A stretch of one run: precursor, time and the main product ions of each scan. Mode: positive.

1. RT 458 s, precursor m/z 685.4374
268.2507; 6
290.2305; 10
297.2645; 5
311.2862; 12
312.2896; 5
330.3019; 5
374.2602; 5
406.3229; 5
600.5267; 6
618.5326; 5
682.4786; 29
682.5827; 5
682.6396; 11
682.9755; 28
683.4860; 15
683.5734; 9
683.6710; 9
685.4384; 100

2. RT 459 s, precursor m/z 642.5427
255.2202; 6
283.2529; 15
284.2554; 7
290.2343; 100
291.2375; 16
311.2840; 5
375.2800; 51
376.2813; 14
639.4057; 7
639.4678; 8
639.5334; 10
639.9539; 8
640.4726; 6
640.5246; 9
640.5787; 10
640.6411; 10
640.9423; 5
642.5422; 74

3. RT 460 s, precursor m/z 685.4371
268.2487; 6
290.2304; 5
297.2682; 4
311.2837; 14
330.3069; 4
374.2588; 4
599.5764; 7
600.5220; 4
600.5721; 6
618.5444; 4
682.4736; 31
682.6313; 8
682.6956; 3
682.9758; 23
683.4722; 15
683.5472; 10
683.5979; 11
685.4360; 100

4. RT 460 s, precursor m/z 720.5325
104.0337; 1
105.0417; 3
124.9948; 16
125.9970; 1
139.0128; 2
308.1656; 19
309.1682; 3
310.1614; 7
311.1633; 1
403.3118; 2
440.2137; 2
551.3329; 1
600.5297; 1
685.4429; 1
717.5931; 1
718.5224; 2
718.6442; 1
720.5327; 100

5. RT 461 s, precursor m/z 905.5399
520.2444; 4
567.2150; 52
568.2199; 20
569.2159; 17
570.2191; 4
591.2635; 5
593.2690; 10
594.2759; 7
625.2684; 3
626.2314; 30
627.2369; 100
628.2382; 43
629.2349; 38
630.2377; 11
631.2463; 3
902.5607; 4
903.5612; 4
905.5393; 67

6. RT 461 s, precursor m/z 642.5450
197.0608; 5
255.2190; 6
283.2494; 19
290.2344; 100
291.2366; 22
374.2580; 5
375.2785; 49
376.2804; 12
380.2081; 5
639.4528; 10
639.5504; 10
639.9507; 9
640.4518; 10
640.5277; 15
640.5820; 7
640.6271; 8
640.6721; 6
642.5407; 85

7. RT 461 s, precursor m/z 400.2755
121.0723; 3
123.0165; 5
139.0505; 2
181.0702; 3
209.0609; 4
398.2573; 3
400.2756; 100

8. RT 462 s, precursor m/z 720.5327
105.0417; 2
124.9950; 15
125.9997; 1
139.0117; 3
157.0248; 1
250.2018; 1
272.1864; 1
308.1648; 17
309.1676; 4
310.1640; 6
311.1661; 1
403.3138; 2
404.3171; 1
435.3434; 1
440.2101; 1
717.5976; 1
718.5164; 1
720.5322; 100

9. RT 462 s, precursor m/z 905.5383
520.2404; 4
567.2145; 54
568.2213; 21
569.2112; 17
570.2184; 6
591.2558; 3
592.2614; 6
593.2712; 11
594.2825; 6
626.2305; 41
627.2370; 100
628.2368; 44
629.2377; 40
630.2363; 10
901.5471; 3
902.5505; 4
903.5659; 7
905.5394; 89

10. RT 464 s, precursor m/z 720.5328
104.0341; 1
105.0412; 1
124.9950; 16
125.9985; 1
139.0120; 4
250.2024; 1
272.1864; 1
308.1648; 20
309.1673; 3
310.1631; 6
311.1659; 1
403.3122; 3
404.3162; 1
440.2124; 1
442.2224; 1
718.5207; 1
718.6481; 1
720.5320; 100

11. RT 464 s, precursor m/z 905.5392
520.2424; 3
539.2407; 2
567.2141; 45
568.2169; 15
569.2143; 14
570.2116; 7
591.2606; 4
592.2663; 4
593.2798; 6
594.2746; 5
626.2283; 26
627.2366; 100
628.2371; 45
629.2372; 31
630.2417; 11
902.5587; 3
903.5669; 5
905.5391; 67

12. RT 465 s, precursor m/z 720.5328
124.9948; 14
125.9992; 1
139.0123; 3
250.2033; 1
272.1852; 1
290.1972; 1
308.1648; 17
309.1689; 3
310.1629; 6
311.1643; 1
403.3116; 3
435.3400; 1
440.2111; 1
720.5330; 100

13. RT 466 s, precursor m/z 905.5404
531.2370; 2
567.2151; 44
568.2219; 18
569.2150; 19
570.2119; 4
577.2438; 2
591.2581; 4
592.2581; 2
593.2651; 2
609.2631; 3
626.2297; 28
627.2379; 100
628.2358; 43
629.2361; 31
630.2376; 10
663.2864; 2
903.5690; 6
905.5412; 70

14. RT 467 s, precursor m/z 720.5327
124.9951; 15
125.9980; 1
139.0126; 4
250.2042; 1
272.1850; 1
308.1645; 20
309.1677; 3
310.1619; 6
311.1635; 1
403.3121; 2
404.3173; 1
440.2128; 1
720.5327; 100

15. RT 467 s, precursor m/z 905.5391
567.2147; 47
568.2172; 18
569.2119; 19
570.2152; 6
575.2596; 2
591.2563; 5
592.2629; 2
609.2653; 3
610.2762; 2
625.2621; 3
626.2295; 31
627.2373; 100
628.2385; 44
629.2349; 36
630.2415; 10
631.2492; 3
903.5645; 4
905.5385; 70

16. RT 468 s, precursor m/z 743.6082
107.0563; 6
109.0732; 6
121.0745; 15
163.0903; 5
163.1263; 6
191.1599; 11
194.1363; 8
219.1571; 43
220.1621; 5
250.2023; 100
251.2067; 26
286.1804; 22
288.1790; 6
388.2154; 15
389.2234; 6
390.2150; 5
740.7316; 22
741.7324; 14

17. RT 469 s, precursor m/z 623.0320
289.9315; 6
290.9152; 6
331.9437; 7
351.9486; 10
393.9634; 21
413.9710; 13
415.9667; 11
455.9818; 14
457.9777; 6
475.9888; 16
477.9842; 31
540.0041; 82
541.0079; 8
558.0161; 30
619.5751; 6
620.5737; 9
621.5277; 5
623.0323; 100

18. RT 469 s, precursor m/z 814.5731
115.0840; 5
173.1318; 4
185.1136; 2
193.0623; 2
214.1355; 3
320.1737; 11
321.1743; 2
383.1925; 2
385.1824; 2
388.2182; 2
489.3281; 2
490.3317; 2
491.3413; 3
811.6177; 2
811.6725; 2
811.7643; 3
812.6825; 2
814.5740; 100

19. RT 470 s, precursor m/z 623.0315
289.9299; 6
331.9433; 14
351.9517; 10
353.9505; 6
393.9630; 24
413.9720; 11
415.9688; 18
455.9838; 20
457.9772; 8
475.9894; 23
477.9853; 42
478.9842; 5
540.0044; 97
541.0081; 15
558.0135; 32
620.5781; 8
621.5012; 5
623.0302; 100

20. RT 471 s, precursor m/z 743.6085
107.0574; 8
109.0739; 5
114.0643; 5
121.0742; 8
128.0839; 6
156.1160; 7
163.1272; 8
191.1622; 8
194.1368; 5
219.1576; 50
220.1613; 8
250.2028; 100
251.2056; 16
286.1829; 16
388.2155; 17
740.7291; 21
741.5974; 5
741.7347; 12

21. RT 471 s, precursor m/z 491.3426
111.0154; 5
154.0611; 6
209.0979; 100
239.0768; 4
251.1104; 5
318.7792; 5
322.1891; 37
323.1911; 4
381.7924; 4
488.4226; 9
489.2317; 4
489.3217; 7
489.4059; 5
489.5012; 5
491.3400; 86

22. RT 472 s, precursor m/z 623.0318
289.9312; 6
331.9453; 15
351.9525; 6
391.9700; 6
393.9646; 13
413.9714; 14
415.9681; 11
455.9832; 15
475.9913; 15
477.9857; 36
540.0046; 92
541.0047; 10
553.3210; 6
558.0156; 23
620.5756; 10
620.6119; 8
621.5122; 6
623.0319; 100

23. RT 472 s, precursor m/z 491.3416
123.0139; 5
123.0575; 5
209.0968; 100
210.1007; 10
224.2208; 5
237.0960; 8
322.1903; 60
323.1960; 6
336.7919; 6
349.1576; 6
381.7930; 5
398.2734; 5
488.4107; 8
489.3189; 9
489.4200; 5
491.3421; 90

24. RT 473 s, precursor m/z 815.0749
115.0835; 5
173.1334; 6
214.1355; 5
320.1750; 14
321.1783; 4
351.1323; 3
351.1636; 3
475.3179; 3
491.3455; 3
519.3715; 4
811.5391; 3
811.6362; 3
812.7119; 5
813.5130; 4
813.5645; 7
815.0765; 100

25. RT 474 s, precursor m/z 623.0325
311.9341; 4
331.9425; 7
333.9403; 6
393.9642; 19
413.9695; 11
415.9658; 14
455.9834; 18
457.9789; 7
475.9898; 14
477.9856; 38
540.0035; 89
541.0097; 10
553.3163; 5
558.0155; 30
619.5997; 7
620.5770; 9
621.5101; 8
623.0312; 100

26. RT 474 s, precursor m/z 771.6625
101.0420; 2
110.0430; 2
223.0747; 2
237.0932; 3
281.1235; 3
317.2076; 4
325.1527; 3
360.2451; 6
388.2719; 3
473.3298; 4
658.5727; 9
659.5758; 5
768.5057; 2
768.5592; 6
768.7452; 3
769.5616; 4
769.6705; 4
771.6618; 100

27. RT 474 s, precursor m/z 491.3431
123.0143; 6
154.0610; 4
179.0474; 4
193.0625; 7
207.0810; 5
209.0977; 99
210.1014; 9
322.1898; 55
323.1394; 5
323.1902; 9
488.3680; 6
489.3242; 10
489.3810; 7
491.3404; 100

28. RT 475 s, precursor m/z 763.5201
99.0625; 2
101.0417; 100
102.0451; 7
102.1008; 2
209.0624; 2
223.0780; 2
551.3324; 2
759.5616; 2
760.7040; 11
761.4451; 2
761.5455; 3
761.6998; 11

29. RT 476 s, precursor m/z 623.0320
289.9331; 6
291.9262; 5
331.9453; 9
351.9512; 7
393.9623; 18
413.9694; 12
415.9669; 14
455.9851; 19
475.9892; 25
477.9852; 29
540.0035; 99
541.0076; 11
553.3215; 6
558.0150; 30
620.5781; 9
620.6175; 6
621.5041; 13
623.0308; 100

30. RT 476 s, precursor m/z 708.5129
439.1996; 18
440.2036; 5
495.2624; 80
496.2650; 24
497.2705; 10
551.3278; 100
552.3304; 38
553.3374; 5
607.3906; 89
608.3953; 37
609.3945; 7
663.4532; 56
664.4595; 30
665.4603; 9
705.5329; 4
705.6417; 5
705.6783; 5
706.6046; 7

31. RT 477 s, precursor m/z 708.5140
439.2005; 15
440.2017; 5
495.2639; 88
496.2670; 27
497.2755; 6
551.3266; 100
552.3299; 41
553.3350; 8
607.3903; 95
608.3949; 34
609.3981; 9
663.4548; 60
664.4550; 33
665.4639; 8
705.6387; 4
706.6179; 6
706.6824; 4
706.7251; 4

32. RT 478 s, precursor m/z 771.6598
101.0420; 3
109.0470; 4
110.0433; 13
317.2075; 3
360.2444; 7
388.2715; 3
473.3353; 7
501.3613; 5
658.5766; 7
659.5933; 5
685.4354; 9
686.4518; 6
768.5504; 6
768.7365; 4
769.6591; 7
769.7419; 4
770.0255; 3
771.6614; 100

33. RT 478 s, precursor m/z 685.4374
683.4866; 1
685.4376; 100

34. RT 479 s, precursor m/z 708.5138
383.1367; 3
439.1995; 18
495.2623; 94
496.2643; 28
497.2688; 8
551.3273; 100
552.3283; 41
553.3346; 7
607.3917; 91
608.3943; 37
609.3978; 10
663.4530; 78
664.4580; 37
665.4655; 9
687.4783; 4
705.6556; 6
706.6098; 3
706.6781; 4

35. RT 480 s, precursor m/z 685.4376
683.4823; 1
685.4371; 100

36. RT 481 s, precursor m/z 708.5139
383.1332; 2
439.2000; 14
495.2637; 84
496.2667; 25
497.2724; 5
551.3275; 100
552.3324; 38
553.3371; 12
607.3912; 92
608.3937; 36
609.3983; 7
663.4536; 60
664.4591; 38
665.4607; 8
687.4810; 3
705.6677; 2
706.6227; 2
708.5126; 3

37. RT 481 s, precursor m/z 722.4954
439.1991; 2
495.2631; 10
496.2669; 3
551.3286; 10
552.3299; 4
607.3917; 10
608.3942; 4
663.4551; 5
664.4582; 3
685.4374; 100
686.4413; 31
687.4423; 2
703.4459; 1

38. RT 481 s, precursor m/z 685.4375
683.4811; 1
685.4373; 100

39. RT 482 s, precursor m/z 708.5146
439.2003; 22
440.1970; 4
495.2633; 75
496.2660; 30
497.2676; 7
551.3270; 100
552.3312; 39
553.3339; 5
607.3913; 94
608.3961; 39
609.3976; 10
663.4532; 74
664.4585; 38
665.4572; 8
687.4739; 3
688.4914; 2
705.6635; 3
708.5114; 3

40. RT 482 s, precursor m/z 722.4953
439.1984; 2
495.2630; 10
496.2670; 3
551.3267; 11
552.3300; 5
607.3903; 10
608.3942; 4
663.4548; 7
664.4578; 3
685.4373; 100
686.4409; 31
687.4426; 2
703.4511; 1

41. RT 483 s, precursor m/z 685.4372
685.4369; 100

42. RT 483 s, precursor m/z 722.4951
439.1976; 2
495.2632; 11
496.2648; 3
551.3278; 11
552.3314; 4
553.3311; 1
607.3906; 9
608.3947; 4
663.4549; 7
664.4581; 3
685.4372; 100
686.4407; 32
687.4437; 1
703.4467; 1

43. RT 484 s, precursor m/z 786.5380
105.0414; 11
120.0784; 2
122.0703; 20
123.0143; 2
123.0672; 6
124.0609; 100
125.0636; 13
126.0466; 2
495.2634; 4
551.3286; 10
607.3945; 6
608.3765; 2
663.4574; 9
664.4582; 3
783.5341; 2
784.5380; 3
784.6609; 4
786.5373; 3

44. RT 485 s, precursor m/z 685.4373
685.4366; 100

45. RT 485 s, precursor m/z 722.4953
439.2004; 1
495.2626; 8
496.2662; 3
551.3276; 10
552.3304; 4
607.3915; 8
608.3928; 4
663.4540; 6
664.4568; 3
685.4370; 100
686.4407; 29
687.4462; 2
703.4453; 1

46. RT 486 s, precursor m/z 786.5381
105.0412; 10
122.0696; 19
123.0662; 6
124.0608; 100
125.0587; 10
127.0617; 4
495.2641; 7
496.2651; 2
551.3250; 7
552.3215; 2
607.3906; 7
608.3901; 7
663.4522; 12
664.4580; 5
783.6777; 3
784.5411; 3
784.6654; 3
786.5347; 3

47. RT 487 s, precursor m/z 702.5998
124.9946; 23
139.0129; 4
246.1686; 2
290.2339; 23
291.2376; 5
374.2590; 4
403.3126; 6
404.3163; 2
407.2561; 2
435.3370; 3
495.2617; 3
551.3276; 1
613.5947; 2
699.6170; 2
699.6865; 4
700.6203; 2
700.6874; 3
702.6019; 100

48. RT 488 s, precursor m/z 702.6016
124.9948; 31
125.9983; 1
139.0123; 5
290.2337; 26
291.2365; 5
396.2029; 1
403.3093; 9
404.3187; 2
435.3370; 2
495.2677; 1
613.5936; 2
699.5121; 1
699.5750; 1
699.6840; 5
700.5721; 1
700.6359; 2
700.6859; 3
702.6016; 100

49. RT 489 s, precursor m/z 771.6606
268.2510; 1
317.2058; 5
345.2443; 2
360.2433; 6
361.2541; 2
379.2060; 1
388.2750; 3
473.3332; 6
474.3374; 2
501.3654; 3
658.5753; 8
659.5862; 3
768.5463; 4
768.6490; 2
768.7077; 2
769.5482; 4
769.6439; 3
771.6595; 100

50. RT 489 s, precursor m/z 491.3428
123.0888; 5
151.0493; 4
177.0682; 4
179.0823; 5
197.0602; 4
207.0799; 4
209.0972; 100
210.1019; 8
221.0604; 5
224.2243; 10
322.1272; 5
322.1883; 49
323.1902; 14
336.7911; 8
381.7978; 7
488.3167; 8
489.3081; 9
491.3414; 72

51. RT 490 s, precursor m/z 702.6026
124.9945; 27
125.9993; 1
139.0128; 5
143.0075; 1
157.0241; 1
290.2336; 28
291.2365; 6
396.2063; 1
403.3116; 8
404.3136; 2
435.3385; 2
613.5925; 2
699.4145; 1
699.5842; 1
699.6890; 2
700.5868; 1
700.6995; 2
702.6022; 100

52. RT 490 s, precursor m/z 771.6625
197.0607; 1
268.2512; 2
279.1438; 1
345.2436; 1
360.2411; 6
361.2444; 3
388.2718; 4
473.3310; 5
502.3596; 2
658.5752; 6
659.5816; 5
660.5831; 2
768.5454; 2
768.7418; 3
769.5439; 4
769.6685; 4
770.0330; 3
771.6611; 100

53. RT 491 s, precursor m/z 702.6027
124.9951; 25
125.9982; 2
139.0123; 4
290.2339; 25
291.2370; 5
292.2413; 1
403.3110; 8
404.3146; 2
435.3393; 1
436.3386; 1
613.5916; 1
699.5858; 1
699.6123; 1
699.6929; 1
700.5908; 1
700.6516; 1
700.7047; 1
702.6024; 100

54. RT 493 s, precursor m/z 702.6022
124.9949; 28
125.9992; 1
139.0121; 5
143.0077; 1
290.2333; 29
291.2366; 6
403.3127; 7
404.3166; 2
422.2782; 1
435.3388; 2
436.3432; 1
613.5923; 1
699.6279; 1
699.6846; 1
700.6013; 1
700.6578; 1
702.6021; 100

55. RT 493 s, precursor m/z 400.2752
191.0452; 3
253.1243; 3
282.1710; 2
364.3159; 3
398.1867; 3
398.3571; 3
400.2755; 100

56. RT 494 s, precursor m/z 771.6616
268.2544; 2
269.2572; 2
271.1039; 2
360.2432; 6
388.2784; 6
474.3288; 2
501.3693; 3
503.4039; 2
658.5772; 11
659.5850; 3
768.5562; 4
768.6269; 2
768.7347; 3
769.5432; 7
769.6744; 3
769.7504; 2
770.0380; 3
771.6611; 100

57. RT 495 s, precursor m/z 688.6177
155.0277; 2
179.0498; 2
330.3035; 3
374.2589; 19
375.2627; 17
376.2624; 4
599.5747; 4
600.5266; 2
601.5275; 2
618.5381; 2
684.5707; 2
685.4364; 86
685.5589; 43
685.6681; 6
686.4415; 51
686.5652; 26
686.6731; 4
688.6174; 100

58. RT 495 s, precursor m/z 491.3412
195.0802; 4
209.0594; 5
209.0977; 100
210.1017; 9
249.0974; 3
263.1473; 4
322.1902; 39
323.1920; 8
324.1934; 3
363.1720; 4
488.3174; 3
489.2720; 5
489.3191; 8
489.4353; 3
491.3428; 77

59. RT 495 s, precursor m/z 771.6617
123.0151; 2
237.0936; 2
255.1120; 2
268.2513; 3
360.2417; 6
361.2423; 2
388.2758; 4
473.3391; 5
658.5779; 12
659.5780; 2
768.5515; 4
768.6225; 2
768.7590; 2
769.5443; 10
769.6702; 6
769.7526; 3
770.0466; 4
771.6609; 100

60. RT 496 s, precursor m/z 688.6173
195.0784; 2
224.1056; 2
330.3073; 1
350.2506; 2
374.2589; 17
375.2638; 14
376.2662; 2
599.5747; 3
600.5317; 3
618.5308; 2
619.5369; 2
685.4346; 74
685.5571; 36
685.6655; 4
686.4413; 47
686.5652; 19
686.6724; 5
688.6194; 100

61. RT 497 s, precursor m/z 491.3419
123.0161; 5
181.0683; 4
195.0797; 3
209.0978; 100
210.1002; 10
235.1161; 3
322.1896; 48
323.1979; 6
330.7929; 3
381.7956; 3
488.3769; 5
488.4260; 3
489.3175; 6
489.3594; 5
491.3400; 55

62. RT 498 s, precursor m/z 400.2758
123.0146; 4
267.1061; 2
364.3112; 4
398.2594; 3
400.2748; 100

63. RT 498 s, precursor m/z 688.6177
169.0427; 2
330.3050; 3
374.2596; 15
375.2616; 10
376.2658; 3
408.3738; 2
599.5765; 4
600.5276; 3
600.5752; 4
602.5225; 2
618.5350; 3
685.4352; 81
685.5585; 35
685.6606; 6
686.4393; 50
686.5662; 18
686.6741; 6
688.6171; 100

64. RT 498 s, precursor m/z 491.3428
179.0452; 3
209.0975; 100
210.1027; 5
221.0938; 2
267.1161; 4
322.1890; 45
323.1939; 6
354.8112; 3
373.2204; 3
433.2616; 3
488.3616; 3
489.2855; 3
489.3273; 9
489.3862; 5
489.4214; 4
489.5017; 3
491.3423; 61

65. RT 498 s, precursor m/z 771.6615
105.0439; 2
181.0641; 2
268.2510; 3
317.2100; 2
360.2433; 6
361.2396; 3
388.2737; 3
473.3342; 4
502.3663; 3
658.5731; 10
659.5724; 3
768.5557; 4
768.6440; 3
768.7526; 3
769.5381; 10
769.6825; 5
770.0364; 5
771.6624; 100

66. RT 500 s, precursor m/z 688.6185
123.0170; 1
155.0280; 2
330.3074; 4
374.2593; 7
375.2665; 10
376.2632; 2
406.3192; 2
599.5752; 3
600.5275; 4
602.5256; 2
618.5352; 3
685.4374; 71
685.5580; 25
685.6726; 5
686.4399; 46
686.5630; 11
686.6432; 4
688.6189; 100

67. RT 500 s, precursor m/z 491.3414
191.0494; 3
192.1180; 3
207.0814; 3
209.0974; 100
210.1021; 7
267.1082; 3
293.1310; 3
293.1631; 3
322.1896; 53
323.1922; 9
349.1561; 3
488.3749; 3
489.3266; 8
491.3414; 70

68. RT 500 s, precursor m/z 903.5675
460.2249; 12
492.2495; 14
493.2495; 10
519.2380; 13
520.2455; 43
521.2458; 17
575.2634; 19
606.2822; 51
607.2874; 21
626.2277; 12
627.2380; 100
628.2354; 31
629.2374; 16
635.2864; 10
885.5549; 12
886.5618; 13
887.5674; 10
903.5648; 84

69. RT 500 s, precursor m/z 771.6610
123.0146; 3
232.1443; 2
311.1409; 2
317.2120; 3
355.0615; 2
360.2416; 8
361.2454; 3
388.2757; 4
473.3261; 3
501.3619; 2
658.5721; 6
659.5701; 4
768.5425; 7
768.7390; 2
769.5403; 17
769.6739; 3
770.0352; 10
771.6625; 100

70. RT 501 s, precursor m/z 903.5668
460.2236; 18
492.2491; 14
519.2367; 22
520.2437; 59
521.2491; 21
548.2736; 11
575.2677; 17
593.2740; 10
606.2841; 52
607.2908; 23
626.2304; 19
627.2396; 80
628.2399; 40
629.2325; 27
661.3009; 16
885.5565; 11
886.5685; 18
903.5687; 100

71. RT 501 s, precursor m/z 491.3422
123.0139; 5
192.1183; 6
207.0835; 5
209.0973; 96
210.0991; 14
223.0771; 4
322.1883; 55
323.1840; 5
488.2896; 5
488.3681; 7
489.2104; 5
489.3230; 11
489.3844; 6
491.3409; 100

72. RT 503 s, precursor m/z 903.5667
492.2522; 15
519.2352; 17
520.2433; 54
521.2474; 20
567.2142; 16
575.2637; 24
576.2660; 13
606.2818; 43
607.2870; 25
626.2308; 15
627.2368; 74
628.2391; 27
629.2339; 26
661.3022; 24
662.3083; 15
886.5645; 15
887.5670; 13
903.5658; 100

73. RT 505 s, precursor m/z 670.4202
283.2502; 39
284.2543; 6
311.2838; 30
312.2889; 9
344.2315; 6
380.2101; 100
381.2148; 21
382.2074; 28
383.2142; 4
416.1885; 42
417.1906; 12
418.1841; 27
419.1800; 4
634.4459; 4
667.5484; 16
668.5584; 13
668.6138; 19
670.4222; 9

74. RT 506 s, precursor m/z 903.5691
460.2222; 14
492.2513; 19
515.2418; 13
519.2376; 18
520.2462; 59
521.2476; 24
575.2650; 29
576.2656; 14
606.2853; 51
607.2889; 22
627.2375; 47
628.2391; 22
629.2382; 15
635.2864; 13
661.3032; 31
662.3090; 13
886.5624; 20
903.5681; 100

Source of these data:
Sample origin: Moorena bouillonii
Instrument: impact HD
Study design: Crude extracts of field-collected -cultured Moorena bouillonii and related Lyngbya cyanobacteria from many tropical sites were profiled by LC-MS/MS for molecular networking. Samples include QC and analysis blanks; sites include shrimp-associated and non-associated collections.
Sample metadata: extract: dichloromethane-methanol (2:1); setting: Solomon Islands; material: cyanobacterial biomass; shrimp association: shrimp
Project: Moorena bouillonii extracts
Keywords: Cyanobacterium, Moorena bouillonii
